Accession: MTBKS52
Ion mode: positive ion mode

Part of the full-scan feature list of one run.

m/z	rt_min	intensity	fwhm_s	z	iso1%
158.961	0.52	8.1e1	7	-	-
158.959	0.64	8.0e1	10	-	-
671.830	0.69	1.6e2	4	-	-
109.998	0.70	7.7e2	5	-	-
641.866	0.70	1.9e2	3	-	-
669.831	0.70	1.8e2	3	-	-
639.873	0.70	1.7e2	3	-	-
642.866	0.70	1.5e2	3	-	-
670.829	0.70	1.5e2	4	-	-
128.018	0.70	1.2e2	4	-	-
299.899	0.70	1.1e2	4	-	-
202.967	0.70	9.9e1	3	-	-
414.877	0.70	9.3e1	3	-	-
223.984	0.71	4.5e2	4	-	-
182.958	0.71	3.7e2	4	-	-
213.912	0.71	3.2e2	3	-	-
112.004	0.71	3.0e2	5	-	-
254.938	0.71	2.8e2	4	-	-
200.970	0.71	2.6e2	4	-	-
640.876	0.71	2.5e2	3	-	-
413.876	0.71	1.8e2	4	-	-
382.923	0.71	1.8e2	4	-	-
225.984	0.71	1.6e2	4	-	-
184.958	0.71	1.6e2	3	-	-
114.986	0.71	1.5e2	4	-	-
224.989	0.71	1.4e2	3	-	-
183.960	0.71	1.3e2	3	-	-
151.034	0.71	1.2e2	5	-	-
672.822	0.71	1.1e2	3	-	-
444.831	0.71	1.0e2	3	-	-
415.873	0.71	9.8e1	4	-	-
214.914	0.71	9.5e1	4	-	-
673.822	0.71	8.1e1	3	-	-
201.971	0.71	7.6e1	4	-	-
111.007	0.72	3.1e2	5	-	-
140.958	0.72	3.1e2	4	-	-
112.966	0.72	1.2e2	5	-	-
526.749	0.77	3.0e2	3	-	-
528.745	0.77	1.6e2	3	-	-
778.628	0.77	1.2e2	3	-	-
946.555	0.77	1.0e2	4	-	-
948.544	0.77	8.9e1	3	-	-
1114.462	0.77	7.4e1	3	-	-
274.871	0.78	1.9e2	3	-	-
442.789	0.78	1.9e2	3	-	-
862.588	0.78	1.1e2	2	-	-
1038.485	0.78	8.5e1	3	-	-
444.785	0.78	8.2e1	3	-	-
290.839	0.79	3.1e3	3	-	-
542.719	0.79	1.6e3	2	1	8
292.841	0.79	1.1e3	4	-	-
632.644	0.79	3.2e2	2	-	-
626.683	0.79	3.1e2	4	-	-
800.566	0.79	2.5e2	2	-	-
374.805	0.79	2.3e2	3	-	-
548.686	0.79	2.3e2	2	-	-
964.522	0.79	2.1e2	3	-	-
878.564	0.79	2.1e2	3	-	-
802.552	0.79	2.0e2	3	-	-
880.560	0.79	1.9e2	3	-	-
796.603	0.79	1.9e2	3	-	-
884.520	0.79	1.8e2	3	-	-
1052.455	0.79	1.7e2	2	-	-
1046.484	0.79	1.7e2	3	1	51
968.486	0.79	1.7e2	2	-	-
1054.445	0.79	1.4e2	3	-	-
784.589	0.79	1.0e2	3	-	-
1304.338	0.79	9.8e1	2	-	-
882.554	0.79	9.5e1	3	-	-
616.665	0.79	9.1e1	2	-	-
1122.426	0.79	7.8e1	3	-	-
952.520	0.79	7.0e1	3	-	-
206.876	0.79	1.8e3	3	-	-
458.760	0.79	1.3e3	3	-	-
122.919	0.79	1.0e3	4	-	-
208.881	0.79	6.6e2	3	-	-
460.760	0.79	6.2e2	3	-	-
124.921	0.79	2.1e2	3	-	-
962.530	0.79	2.0e2	3	-	-
376.805	0.79	1.1e2	3	-	-
207.888	0.79	9.8e1	2	-	-
1007.499	0.79	7.2e1	4	-	-
112.895	0.81	2.1e2	2	-	-
214.846	0.81	8.3e1	4	-	-
185.029	0.82	5.1e2	2	-	-
222.027	0.82	1.8e2	2	-	-
175.116	0.82	1.2e2	3	-	-
105.108	0.82	9.6e1	2	-	-
174.890	0.83	1.7e2	5	-	-
184.071	0.83	1.1e2	2	-	-
305.134	0.83	1.0e2	4	-	-
104.102	0.84	4.6e2	5	-	-
310.816	0.85	7.8e1	4	-	-
148.054	0.85	5.9e2	2	-	-
130.044	0.85	4.2e2	4	-	-
104.068	0.85	8.0e1	3	-	-
147.074	0.86	3.0e2	5	-	-
215.012	0.86	1.1e2	3	-	-
455.112	0.89	1.5e2	2	-	-
138.052	0.90	2.9e2	3	-	-
293.059	0.91	3.5e2	2	-	-
307.039	0.91	1.7e2	2	-	-
265.014	0.91	8.1e1	4	-	-
116.066	0.92	3.5e2	2	-	-
490.171	0.93	2.3e2	5	-	-
489.184	0.93	1.5e2	4	-	-
1749.524	0.93	7.8e1	2	-	-
503.202	0.93	7.0e1	3	-	-
543.122	0.94	1.1e3	3	1	21
383.073	0.94	7.5e2	6	-	-
325.107	0.94	7.2e2	3	-	-
343.118	0.94	3.5e2	3	-	-
685.229	0.94	1.5e2	2	-	-
163.058	0.94	1.3e2	3	-	-
123.053	0.94	1.2e2	2	-	-
523.179	0.94	1.2e2	3	-	-
724.188	0.94	9.6e1	4	-	-
109.026	0.94	7.4e1	3	-	-
127.036	0.95	3.5e2	4	-	-
276.114	0.95	2.8e2	3	-	-
145.046	0.95	2.2e2	3	-	-
348.064	0.96	7.0e2	2	1	17
738.140	0.96	1.6e2	4	1	68
541.127	0.96	7.6e1	3	1	46
725.182	0.96	6.9e1	4	-	-
382.075	0.96	8.8e2	7	-	-
723.183	0.96	3.6e2	4	-	-
576.088	0.96	8.6e1	5	-	-
263.012	0.97	4.5e2	10	-	-
396.030	0.97	9.2e1	7	-	-
516.996	0.99	9.0e1	2	-	-
277.024	1.10	8.2e1	8	-	-
277.968	1.10	7.4e1	3	-	-
277.029	1.12	8.5e1	7	-	-
118.084	1.29	1.2e2	4	-	-
130.083	1.30	1.4e2	3	-	-
146.091	1.30	8.3e1	2	-	-
277.025	1.31	8.8e1	2	-	-
161.087	1.32	1.0e2	3	-	-
150.057	1.43	9.5e1	6	-	-
462.977	1.48	1.4e2	3	-	-
449.970	1.48	1.2e2	4	-	-
141.015	1.48	8.5e1	3	-	-
222.058	1.48	7.7e1	4	-	-
227.011	1.48	7.4e1	3	-	-
169.010	1.49	2.6e2	4	-	-
242.987	1.49	2.0e2	3	-	-
113.021	1.49	8.8e1	4	-	-
143.033	1.49	8.1e1	5	-	-
125.022	1.49	6.9e1	4	-	-
322.081	1.50	1.2e2	5	2	26
337.589	1.50	9.8e1	3	-	-
338.086	1.50	8.7e1	2	-	-
393.977	1.51	3.2e2	3	-	-
437.968	1.51	2.7e2	4	-	-
129.015	1.51	2.6e2	4	-	-
438.974	1.51	2.5e2	3	-	-
139.000	1.51	2.0e2	4	-	-
111.007	1.51	8.6e1	2	-	-
157.009	1.51	7.7e1	5	-	-
440.983	1.51	7.6e1	5	-	-
123.041	1.71	1.8e2	8	-	-
165.051	1.73	1.8e2	8	1	12
322.082	1.73	9.8e1	7	-	-
322.079	1.82	2.9e2	4	1	18
643.165	1.82	1.2e2	3	1	34
514.118	1.82	7.3e1	4	-	-
332.128	1.84	2.0e2	4	-	-
182.075	1.89	5.3e2	3	1	15
307.074	1.89	3.7e2	3	2	30
165.050	1.89	3.7e2	3	-	-
613.152	1.89	3.3e2	3	1	28
136.073	1.89	1.9e2	3	-	-
484.114	1.89	1.3e2	4	-	-
308.080	1.89	1.0e2	4	-	-
355.069	1.89	7.0e1	5	-	-
147.043	1.89	6.9e1	3	-	-
123.042	1.89	6.9e1	3	-	-
101.020	1.89	1.4e2	3	-	-
348.064	1.96	2.2e2	2	-	-
269.101	1.98	2.2e2	3	-	-
269.104	1.99	2.2e2	3	-	-
136.060	1.99	1.7e2	4	-	-
152.055	2.05	7.6e1	3	-	-
346.110	2.11	1.0e2	4	-	-
229.152	2.17	9.7e1	3	-	-
158.960	2.32	9.5e1	25	-	-
167.088	2.55	1.0e2	3	-	-
166.080	2.56	5.7e2	3	-	-
120.077	2.57	3.8e2	4	-	-
220.114	2.71	2.6e2	2	-	-
219.047	2.79	9.5e1	3	-	-
219.048	2.86	1.3e2	3	-	-
158.960	2.89	9.8e1	36	-	-
474.168	2.93	2.5e2	3	-	-
501.119	3.06	1.7e2	3	-	-
235.141	3.10	1.1e2	3	-	-
448.187	3.15	2.7e2	3	1	30
158.960	3.16	9.6e1	25	-	-
188.065	3.20	4.6e2	4	-	-
